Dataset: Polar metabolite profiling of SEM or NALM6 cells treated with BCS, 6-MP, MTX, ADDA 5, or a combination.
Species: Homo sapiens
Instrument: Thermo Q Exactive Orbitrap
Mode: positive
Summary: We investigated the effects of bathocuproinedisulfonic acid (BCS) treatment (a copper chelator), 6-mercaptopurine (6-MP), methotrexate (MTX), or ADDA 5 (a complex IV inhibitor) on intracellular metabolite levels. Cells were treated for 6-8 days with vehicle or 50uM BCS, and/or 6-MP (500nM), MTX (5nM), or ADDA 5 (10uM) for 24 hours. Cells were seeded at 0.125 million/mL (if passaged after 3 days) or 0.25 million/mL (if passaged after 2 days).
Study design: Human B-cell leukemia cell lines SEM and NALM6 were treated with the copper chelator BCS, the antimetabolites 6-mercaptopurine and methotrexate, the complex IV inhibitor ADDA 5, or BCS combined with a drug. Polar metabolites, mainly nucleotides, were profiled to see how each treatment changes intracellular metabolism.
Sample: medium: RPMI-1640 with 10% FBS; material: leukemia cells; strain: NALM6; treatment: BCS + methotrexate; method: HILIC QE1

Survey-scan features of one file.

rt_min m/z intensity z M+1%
12.72 124.125 5.6e4 - -
12.72 124.076 5.6e4 - -
12.72 128.953 5.5e4 - -
12.72 124.096 4.7e4 - -
12.75 371.021 8.5e4 - -
12.86 104.107 9.2e4 - -
12.86 508.002 7.3e4 - -
12.86 199.032 7.0e4 - -
12.86 147.040 6.6e4 - -
12.86 428.036 3.4e4 - -
12.91 539.992 3.9e4 - -
12.94 119.085 8.8e4 - -
12.97 99.079 4.2e5 - -
13.08 779.790 5.3e4 - -
13.08 857.668 4.2e4 - -
13.08 714.974 3.3e4 - -
13.11 125.084 5.5e5 - -
13.11 124.090 2.7e5 - -
13.11 124.123 1.1e5 - -
13.13 714.725 8.0e4 - -
13.13 779.700 5.9e4 - -
13.13 857.368 5.4e4 - -
13.13 124.051 5.4e4 - -
13.19 136.062 6.6e5 - -
13.19 100.063 3.9e5 - -
13.19 114.066 1.9e5 - -
13.19 366.040 1.8e5 1 14
13.19 85.039 1.6e5 - -
13.19 76.039 1.4e5 - -
13.19 74.060 1.3e5 - -
13.19 79.021 9.8e4 - -
13.19 128.953 7.8e4 - -
13.19 84.044 7.8e4 - -
13.19 388.022 5.7e4 - -
13.19 115.050 5.3e4 - -
13.19 128.070 3.8e4 - -
13.22 360.032 3.3e5 1 15
13.22 304.066 2.7e5 1 13
13.22 367.134 1.3e5 - -
13.22 276.071 1.1e5 - -
